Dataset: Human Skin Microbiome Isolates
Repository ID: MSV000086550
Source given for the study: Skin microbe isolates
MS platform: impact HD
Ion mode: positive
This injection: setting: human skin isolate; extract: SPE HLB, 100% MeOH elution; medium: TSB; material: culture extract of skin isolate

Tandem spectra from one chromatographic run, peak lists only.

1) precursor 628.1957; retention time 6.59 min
<peaks>
73.0087   18.6
223.0449   58.8
225.0270   31.1
266.9831   14.3
281.0377   21.2
283.2475   12.8
284.9964   50.6
285.9925   11.6
299.0498   52.5
300.0496   19.0
355.0609   100.0
356.0612   42.5
357.0589   18.9
359.0210   14.9
360.0184   12.6
371.0924   15.8
372.0941   11.8
625.0399   15.0
</peaks>

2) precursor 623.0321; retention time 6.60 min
<peaks>
269.9221   5.9
287.9338   5.5
289.9302   9.2
331.9437   14.6
351.9493   10.4
353.9486   5.1
393.9629   24.4
395.9585   4.9
413.9695   13.2
415.9662   14.1
455.9815   21.1
457.9788   6.5
475.9882   21.8
477.9857   41.6
540.0032   100.0
541.0069   9.4
558.0154   31.6
623.0312   85.0
</peaks>

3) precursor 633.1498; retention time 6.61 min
<peaks>
223.0462   7.3
224.0444   2.7
225.0258   3.8
227.0212   2.4
283.0372   2.2
284.9970   3.0
286.0024   2.1
286.9974   3.6
299.0509   2.6
300.0501   3.0
301.0479   7.1
302.0453   2.8
355.0584   4.0
356.0593   6.7
357.0595   11.8
358.0589   3.7
373.0884   4.3
633.1499   100.0
</peaks>

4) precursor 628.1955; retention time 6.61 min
<peaks>
73.0082   11.7
167.0308   12.0
223.0453   59.5
224.0479   12.0
225.0242   25.1
266.9843   16.6
281.0366   15.0
284.9985   37.4
286.9909   12.5
299.0501   58.0
300.0477   21.6
301.0487   16.5
341.0096   13.1
355.0609   100.0
356.0605   59.6
357.0566   25.6
359.0199   28.9
371.0913   13.5
</peaks>

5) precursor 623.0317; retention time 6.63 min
<peaks>
269.9211   5.0
289.9301   7.1
291.9251   4.5
329.9478   4.9
331.9435   13.0
351.9509   10.7
353.9453   4.8
393.9628   24.9
413.9704   14.8
415.9668   14.2
455.9818   21.0
457.9790   6.9
475.9894   22.3
477.9848   37.6
540.0035   100.0
541.0052   10.0
558.0156   32.1
623.0317   81.2
</peaks>

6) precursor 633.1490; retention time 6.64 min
<peaks>
223.0452   6.5
286.9932   9.8
301.0453   7.0
355.0596   5.8
357.0541   10.8
393.1828   5.6
589.2828   5.1
633.1517   100.0
</peaks>

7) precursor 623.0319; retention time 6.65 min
<peaks>
287.9344   5.3
289.9308   7.8
329.9492   4.8
331.9438   14.7
351.9510   8.9
373.9565   4.9
393.9633   24.3
395.9611   5.9
413.9697   15.3
415.9645   15.1
455.9820   22.4
457.9780   6.9
475.9889   22.9
477.9850   42.7
540.0036   100.0
541.0060   10.1
558.0144   31.7
623.0317   84.4
</peaks>

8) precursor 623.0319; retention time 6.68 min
<peaks>
269.9225   5.8
287.9334   4.8
289.9297   7.4
311.9354   4.3
331.9421   11.7
351.9513   9.3
373.9565   4.5
393.9633   21.9
413.9708   14.2
415.9648   14.7
455.9823   21.9
457.9791   7.5
475.9901   21.3
477.9855   39.1
540.0044   100.0
541.0066   10.4
558.0147   33.8
623.0318   90.5
</peaks>

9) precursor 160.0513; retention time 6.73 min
<peaks>
115.0245   12.2
117.0277   13.1
130.0369   100.0
131.0423   7.3
132.0524   24.5
133.0555   4.4
142.0363   5.5
143.0455   26.2
160.0499   31.3
</peaks>

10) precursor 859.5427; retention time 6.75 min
<peaks>
323.0897   1.4
859.5437   100.0
</peaks>

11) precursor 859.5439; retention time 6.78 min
<peaks>
301.1015   1.8
859.5414   100.0
</peaks>

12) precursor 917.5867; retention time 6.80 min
<peaks>
195.9810   1.7
859.5428   5.9
860.5667   3.2
915.5687   3.1
917.5840   100.0
</peaks>

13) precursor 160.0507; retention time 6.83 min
<peaks>
115.0225   19.2
116.0325   4.3
117.0272   17.2
130.0363   100.0
131.0430   12.5
132.0524   27.0
142.0385   7.4
143.0459   35.6
160.0505   33.8
</peaks>

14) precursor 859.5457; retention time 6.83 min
<peaks>
323.0856   5.5
857.1920   3.2
859.5421   100.0
</peaks>

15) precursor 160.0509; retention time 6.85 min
<peaks>
115.0245   21.3
116.0263   6.4
117.0265   15.0
128.0213   5.6
130.0365   100.0
131.0421   14.7
132.0526   19.3
133.0526   4.5
142.0374   9.3
143.0457   39.0
160.0508   21.5
</peaks>

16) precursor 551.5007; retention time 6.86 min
<peaks>
219.0879   21.8
223.0456   49.3
229.1378   43.0
283.2523   23.3
326.1960   24.5
548.4190   20.0
548.6072   21.8
551.5038   100.0
</peaks>

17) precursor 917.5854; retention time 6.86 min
<peaks>
552.5089   2.7
860.5535   3.1
915.5582   3.7
917.5858   100.0
</peaks>

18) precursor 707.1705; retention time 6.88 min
<peaks>
184.0532   7.6
194.9813   15.0
223.0444   4.8
299.0483   5.5
300.0542   4.0
301.0483   3.7
355.0598   6.9
356.0606   9.1
357.0540   10.6
358.0602   3.9
359.0180   3.7
360.0196   4.8
361.0202   4.3
510.4609   3.6
535.4695   3.6
537.4884   11.3
563.4974   3.6
707.1706   100.0
</peaks>

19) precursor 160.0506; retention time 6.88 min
<peaks>
103.0240   4.6
115.0234   15.3
117.0275   13.3
130.0363   100.0
131.0441   8.6
132.0517   24.5
142.0381   14.8
143.0456   23.6
144.0446   4.3
160.0499   32.9
</peaks>

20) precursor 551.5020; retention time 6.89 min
<peaks>
95.0509   39.1
123.0905   27.6
151.1197   31.6
223.0419   24.1
229.1325   23.5
282.2655   51.7
326.1946   36.4
509.3152   44.6
548.6171   29.6
551.5007   100.0
</peaks>

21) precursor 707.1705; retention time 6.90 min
<peaks>
167.0316   3.2
184.0517   3.6
194.9818   7.9
223.0459   4.8
225.0243   4.3
284.9950   4.4
299.0518   5.5
300.0500   4.1
301.0483   5.9
355.0598   8.2
356.0623   7.1
357.0565   10.2
359.0195   3.6
360.0173   4.8
361.0160   5.3
371.0915   3.9
537.4841   3.8
707.1707   100.0
</peaks>

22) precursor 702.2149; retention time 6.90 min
<peaks>
73.0090   11.3
149.0175   12.2
194.9820   38.3
223.0446   49.9
225.0251   18.7
281.0361   16.5
284.9962   41.9
299.0483   52.5
341.0084   23.3
355.0601   100.0
356.0605   42.0
357.0585   22.9
359.0188   49.4
360.0170   16.2
361.0169   12.4
371.0900   22.9
372.0902   14.3
429.0829   22.9
</peaks>

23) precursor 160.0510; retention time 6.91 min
<peaks>
103.0199   5.3
115.0239   29.2
117.0258   13.9
130.0363   100.0
131.0456   5.4
132.0518   21.0
142.0384   10.0
143.0440   23.0
160.0513   36.5
</peaks>

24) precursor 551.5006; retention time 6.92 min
<peaks>
95.0503   52.4
123.0886   63.8
229.1384   69.7
326.1858   49.2
353.2636   37.3
551.5042   100.0
</peaks>

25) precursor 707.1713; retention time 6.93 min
<peaks>
184.0519   7.4
194.9816   10.6
223.0452   6.4
224.0455   4.3
284.9971   3.3
285.9954   4.3
286.9940   3.4
299.0497   4.3
301.0462   5.3
343.0076   3.2
355.0593   11.2
356.0603   6.6
357.0591   13.4
358.0558   3.2
360.0219   3.4
361.0162   4.7
537.4878   6.2
707.1696   100.0
</peaks>

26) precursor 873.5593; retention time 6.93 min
<peaks>
194.9830   0.8
323.0893   0.6
703.4489   0.5
873.5586   100.0
</peaks>

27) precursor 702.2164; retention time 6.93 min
<peaks>
73.0088   9.2
194.9817   41.4
223.0445   38.5
225.0246   18.6
281.0391   13.8
284.9957   34.7
297.0706   9.3
299.0489   43.1
300.0499   20.2
341.0078   17.1
355.0602   100.0
356.0607   31.8
357.0576   19.1
359.0193   40.2
360.0200   18.2
371.0927   22.2
429.0829   19.8
445.1142   9.0
</peaks>

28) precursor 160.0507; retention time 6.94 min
<peaks>
103.0206   4.1
115.0230   11.5
117.0276   8.3
130.0370   100.0
131.0421   11.5
132.0514   21.6
142.0360   6.4
143.0452   28.9
158.0330   3.4
160.0506   29.4
</peaks>

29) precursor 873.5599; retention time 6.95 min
<peaks>
194.9812   1.1
323.0867   2.0
510.4621   0.6
703.4581   0.7
711.5210   0.7
873.5583   100.0
</peaks>

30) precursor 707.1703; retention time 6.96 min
<peaks>
184.0512   6.7
194.9815   24.9
224.0480   3.6
299.0470   5.7
300.0527   5.9
355.0581   8.4
356.0614   8.3
357.0552   9.6
358.0592   4.7
359.0191   3.7
361.0174   3.8
431.0771   3.4
510.4546   4.1
523.4678   4.9
537.4936   3.8
538.4882   4.1
563.5010   4.1
707.1701   100.0
</peaks>
